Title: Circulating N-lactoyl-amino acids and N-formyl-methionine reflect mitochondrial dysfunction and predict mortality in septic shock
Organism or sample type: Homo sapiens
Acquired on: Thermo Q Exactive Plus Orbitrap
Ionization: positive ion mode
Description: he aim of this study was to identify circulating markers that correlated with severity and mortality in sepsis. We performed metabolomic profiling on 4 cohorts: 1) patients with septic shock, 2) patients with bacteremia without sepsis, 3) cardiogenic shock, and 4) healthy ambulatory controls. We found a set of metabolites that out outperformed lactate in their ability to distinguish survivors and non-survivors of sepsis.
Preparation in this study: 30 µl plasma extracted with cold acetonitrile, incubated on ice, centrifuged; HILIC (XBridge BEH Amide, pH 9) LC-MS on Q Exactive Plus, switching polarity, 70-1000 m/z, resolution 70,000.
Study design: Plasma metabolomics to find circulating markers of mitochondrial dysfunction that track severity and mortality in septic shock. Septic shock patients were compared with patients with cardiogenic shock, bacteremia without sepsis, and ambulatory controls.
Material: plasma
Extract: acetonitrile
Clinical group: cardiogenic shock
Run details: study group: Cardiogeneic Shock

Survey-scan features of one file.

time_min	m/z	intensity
6.25	504.888	8.1e5
6.25	520.919	7.3e5
6.25	460.924	6.5e5
6.25	463.887	5.2e5
6.25	545.889	5.0e5
6.25	598.871	4.0e5
6.25	680.874	3.8e5
6.25	844.881	3.8e5
6.25	294.938	3.5e5
6.25	451.906	3.3e5
6.25	516.869	2.9e5
6.25	610.852	2.8e5
6.25	692.854	2.6e5
6.25	105.005	2.3e5
6.25	520.945	2.1e5
6.25	169.980	1.9e5
6.25	648.891	1.9e5
6.25	626.909	1.3e5
6.27	318.900	7.8e5
6.27	446.846	6.4e5
6.27	140.068	5.0e5
6.27	400.903	4.9e5
6.27	296.918	4.7e5
6.27	380.874	3.7e5
6.27	402.882	3.6e5
6.27	378.921	2.8e5
6.27	462.877	2.6e5
6.27	462.903	2.5e5
6.27	208.939	2.5e5
6.27	544.880	2.1e5
6.27	225.034	2.0e5
6.27	626.883	2.0e5
6.27	106.971	1.8e5
6.27	252.928	1.4e5
6.27	162.076	1.4e5
6.29	340.882	7.9e5
6.29	146.118	3.8e5
6.29	195.110	3.1e5
6.29	219.027	2.5e5
6.29	184.920	1.5e5
6.29	329.083	1.3e5
6.29	370.999	1.2e5
6.29	229.155	1.0e5
6.29	392.981	8.8e4
6.31	173.129	8.4e5
6.31	486.977	3.0e5
6.31	463.016	2.8e5
6.31	264.119	2.2e5
6.31	244.079	1.8e5
6.31	503.008	1.7e5
6.31	192.074	1.5e5
6.31	568.980	1.0e5
6.31	548.978	8.1e4
6.31	526.970	7.9e4
6.31	592.941	7.6e4
6.31	545.019	7.6e4
6.31	654.940	6.6e4
6.31	585.011	4.5e4
6.33	421.005	6.3e5
6.33	464.996	2.7e5
6.33	443.013	2.2e5
6.33	441.034	1.3e5
6.33	570.959	7.6e4
6.33	779.029	7.3e4
6.35	159.113	5.9e5
6.35	629.127	5.1e5
6.35	651.109	4.3e5
6.35	673.091	3.7e5
6.35	381.079	3.4e5
6.35	695.073	3.1e5
6.35	353.023	3.0e5
6.35	155.043	2.5e5
6.35	165.051	2.4e5
6.35	185.032	2.4e5
6.35	375.005	2.3e5
6.35	717.055	2.2e5
6.35	739.036	1.9e5
6.35	198.085	1.7e5
6.35	203.103	1.6e5
6.35	151.048	1.6e5
6.35	396.987	1.5e5
6.35	176.103	1.5e5
6.35	263.088	1.3e5
6.35	120.066	1.3e5
6.35	133.061	1.2e5
6.35	271.090	1.1e5
6.35	285.069	1.1e5
6.35	318.129	1.0e5
6.35	132.102	1.0e5
6.35	152.032	9.1e4
6.35	217.118	8.7e4
6.35	148.060	8.5e4
6.35	320.181	8.3e4
6.35	204.123	8.1e4
6.35	227.064	6.6e4
6.35	214.032	6.1e4
6.35	143.154	5.8e4
6.35	261.077	5.6e4
6.35	78.765	5.6e4
6.35	199.069	5.5e4
6.35	263.056	5.4e4
6.35	158.092	5.4e4
6.35	211.069	5.0e4
6.35	205.068	4.6e4
6.35	271.078	4.4e4
6.35	142.035	4.0e4
6.35	338.151	4.0e4
6.35	314.147	3.9e4
6.35	760.584	3.8e4
6.35	97.076	3.8e4
6.35	502.951	3.6e4
6.35	398.985	3.2e4
6.35	206.067	3.0e4
6.37	84.044	6.2e5
6.37	376.142	3.4e5
6.37	815.817	2.6e5
6.37	263.124	2.2e5
6.37	392.116	2.1e5
6.37	346.009	1.5e5
6.37	93.065	1.4e5
6.37	90.055	1.2e5
6.37	95.060	1.1e5
6.37	395.117	1.1e5
6.37	109.060	1.1e5
6.37	153.159	9.1e4
6.37	93.045	7.2e4
6.37	106.050	7.1e4
6.37	436.980	7.1e4
6.37	430.162	7.0e4
6.37	379.150	6.9e4
6.37	82.052	6.4e4
6.37	289.072	6.3e4
6.37	189.123	6.0e4
6.37	214.059	5.7e4
6.37	136.076	5.4e4
6.37	288.087	5.3e4
6.37	100.039	5.0e4
6.37	187.144	4.9e4
6.37	124.024	4.8e4
6.37	800.846	4.7e4
6.37	367.991	4.5e4
6.37	386.124	4.3e4
6.37	259.061	4.2e4
6.37	330.098	4.0e4
6.37	196.031	3.9e4
6.37	120.081	3.5e4
6.37	324.150	3.5e4
6.39	194.033	4.7e5
6.39	111.055	2.8e5
6.39	161.128	2.3e5
6.39	124.087	1.9e5
6.39	157.074	1.9e5
6.39	359.124	1.2e5
6.39	86.096	7.6e4
6.39	101.017	6.0e4
6.39	127.087	5.5e4
6.39	285.138	5.1e4
6.39	112.087	4.8e4
6.39	89.071	4.0e4
6.39	117.074	2.9e4
6.41	180.898	1.1e5
6.41	158.916	8.1e4
6.41	96.044	7.2e4
6.41	306.166	6.2e4
6.43	257.074	8.0e5
6.43	147.113	7.2e5
6.43	129.139	3.9e5
6.43	279.056	3.2e5
6.43	301.038	2.2e5
6.43	135.096	2.1e5
6.43	257.062	1.9e5
6.43	108.056	1.4e5
6.43	156.082	8.4e4
6.43	237.097	8.4e4
6.43	375.098	8.1e4
6.43	145.134	7.9e4
6.43	213.123	6.0e4
6.43	235.080	5.5e4
6.43	279.044	5.4e4
6.43	236.090	5.2e4
6.43	349.172	5.0e4
6.43	356.856	4.8e4
6.43	332.895	4.6e4
6.43	428.984	4.0e4
6.43	780.551	3.6e4
6.43	424.864	3.2e4
6.43	309.986	3.2e4
6.45	323.020	1.1e5
6.45	288.004	8.1e4
6.45	337.153	7.5e4
6.45	363.013	5.4e4
6.45	329.030	5.4e4
6.47	371.187	8.8e4
6.47	334.874	4.0e4
6.47	151.070	2.9e4
6.49	372.190	7.2e5
6.49	145.097	2.7e5
6.49	164.920	1.9e5
6.49	462.176	9.3e4
6.49	160.901	8.8e4
6.49	399.128	6.4e4
6.49	365.203	6.3e4
6.49	99.067	6.2e4
6.49	368.002	6.2e4
6.49	216.134	3.7e4
6.49	361.019	3.1e4
6.49	76.076	3.1e4
6.49	94.930	3.0e4
6.49	88.058	2.9e4
6.51	346.020	2.8e5
6.53	298.053	3.6e5
6.53	276.119	2.9e5
6.53	298.101	4.6e4
6.55	262.888	6.3e5
6.55	284.870	3.4e5
6.55	180.894	3.2e5
6.55	306.852	2.0e5
6.55	204.913	1.9e5
6.55	382.837	1.9e5
6.55	132.077	1.6e5
6.55	278.862	1.5e5
6.55	158.913	1.4e5
6.55	322.826	1.1e5
6.55	183.965	1.1e5
6.55	456.998	7.9e4
6.55	435.017	7.5e4
6.55	144.934	6.8e4
6.55	426.801	6.7e4
6.55	166.916	6.2e4
6.55	363.224	6.0e4
6.55	364.171	6.0e4
6.55	388.855	5.2e4
6.55	346.844	4.5e4
6.55	478.980	4.0e4
6.55	274.092	3.7e4
6.55	413.035	3.5e4
6.55	292.103	2.9e4
6.55	311.124	2.9e4
6.58	246.924	2.2e5
6.58	300.844	1.1e5
6.58	286.916	1.0e5
6.58	270.885	8.8e4
6.58	196.868	4.3e4
6.60	122.081	8.1e5
6.60	88.076	5.1e5
6.60	143.118	4.2e5
6.60	118.123	2.9e5
6.60	75.055	2.8e5
6.60	133.097	8.8e4
6.60	137.071	5.0e4
6.60	126.066	4.8e4
6.60	126.055	4.8e4
6.62	317.056	3.6e5
6.62	114.066	2.6e5
6.62	407.214	2.3e5
6.62	157.061	2.1e5
6.62	72.081	1.2e5
6.62	97.040	1.1e5
6.62	262.176	9.5e4
6.62	128.071	9.3e4
6.62	178.090	8.7e4
6.62	123.055	8.0e4
6.62	180.087	7.7e4
6.62	130.086	7.3e4
6.62	117.066	6.9e4
6.62	172.072	6.2e4
6.62	103.050	5.4e4
6.62	782.568	4.9e4
6.62	115.095	4.2e4
6.62	108.044	3.4e4
6.64	86.060	3.6e5
6.64	101.071	3.0e5
6.64	145.097	2.9e5
6.64	158.092	2.6e5
6.64	127.050	2.6e5
6.64	91.054	1.1e5
6.64	73.076	7.7e4
6.66	88.039	5.4e5
6.66	75.947	4.0e5
6.66	205.082	2.5e5
6.66	203.103	2.5e5
6.66	78.768	2.5e5
6.66	236.089	2.0e5
6.66	99.092	1.5e5
6.68	638.100	2.3e5
6.68	81.045	1.4e5
6.70	86.060	8.2e5
6.70	73.273	7.9e5
6.70	645.118	7.4e5
6.70	627.128	5.8e5
6.70	175.031	4.0e5
6.70	937.208	3.6e5
6.70	73.399	3.0e5
6.70	70.065	2.8e5
6.70	73.524	2.4e5
6.70	235.097	2.2e5
6.70	101.047	2.0e5
6.72	371.075	5.3e5
6.72	287.055	5.0e5
6.72	83.060	5.0e5
6.72	73.452	3.7e5
6.72	166.026	3.4e5
6.72	74.060	2.9e5
6.72	237.097	2.9e5
6.72	113.071	2.6e5
6.72	134.045	2.2e5
6.72	82.759	2.2e5
6.72	217.082	2.2e5
6.72	141.066	1.0e5
6.73	146.044	4.4e5
6.73	369.001	3.8e5
6.73	307.114	2.7e5
6.73	85.076	2.4e5
6.73	176.055	1.7e5
6.73	85.040	1.3e5
6.73	152.071	9.7e4
6.75	95.060	1.4e5
6.77	315.266	1.8e5
6.79	349.017	3.4e5
6.79	683.066	1.7e5
6.79	346.020	9.7e4
6.79	203.139	7.5e4
6.79	206.122	6.0e4
6.81	192.032	1.6e5
6.81	124.037	1.3e5
6.81	351.013	1.2e5
6.81	959.191	1.1e5
6.81	189.095	5.9e4
6.81	229.155	3.8e4
6.83	629.152	5.6e5
6.83	122.081	5.1e5
6.83	317.056	4.1e5
6.83	74.096	2.4e5
6.83	393.057	2.1e5
6.83	375.008	2.0e5
6.83	667.100	1.7e5
6.83	337.142	1.3e5
6.83	72.081	1.3e5
6.83	419.177	1.2e5
6.83	407.214	1.1e5
6.83	188.176	9.8e4
6.83	758.569	8.7e4
6.83	166.086	8.0e4
6.83	250.111	7.8e4
6.83	276.196	7.5e4
6.83	146.118	6.6e4
6.83	760.582	6.0e4
6.83	997.138	5.9e4
6.83	199.180	4.9e4
6.83	204.123	4.6e4
6.83	178.035	3.8e4
6.85	80.050	4.7e5
6.85	124.087	1.9e5
6.85	651.134	1.9e5
6.85	315.044	1.4e5
6.85	90.055	1.2e5
6.85	162.076	1.1e5
6.85	315.120	1.0e5
6.85	120.066	1.0e5
6.85	782.569	8.7e4
6.85	355.113	5.6e4
6.85	120.081	4.9e4
6.85	363.224	4.3e4
6.85	403.084	3.9e4
6.85	810.600	3.9e4
6.85	279.102	3.4e4
6.85	276.119	3.2e4
6.87	132.085	1.8e5
6.87	157.061	1.8e5
6.87	451.203	1.7e5
6.87	451.167	1.6e5
6.87	73.076	1.3e5
6.87	71.060	7.6e4
6.87	203.066	7.4e4
6.87	390.982	6.8e4
6.87	202.082	6.2e4
6.87	171.096	6.1e4
6.87	189.078	5.3e4
6.87	396.990	5.2e4
6.87	206.067	4.4e4
6.87	146.027	4.3e4
6.87	660.081	4.1e4
6.87	100.087	4.0e4
6.87	194.102	3.9e4
6.89	473.149	3.0e5
6.89	338.065	1.6e5
6.89	145.061	9.9e4
6.89	132.102	9.7e4
6.89	192.106	7.5e4
6.89	182.081	6.8e4
6.89	153.158	5.5e4
6.89	375.187	5.2e4
6.89	351.188	5.2e4
6.89	144.077	4.7e4
6.89	174.087	4.6e4
6.89	148.061	4.6e4
6.89	682.064	4.4e4
6.89	354.040	4.3e4
6.89	189.096	4.3e4
6.89	190.107	3.4e4
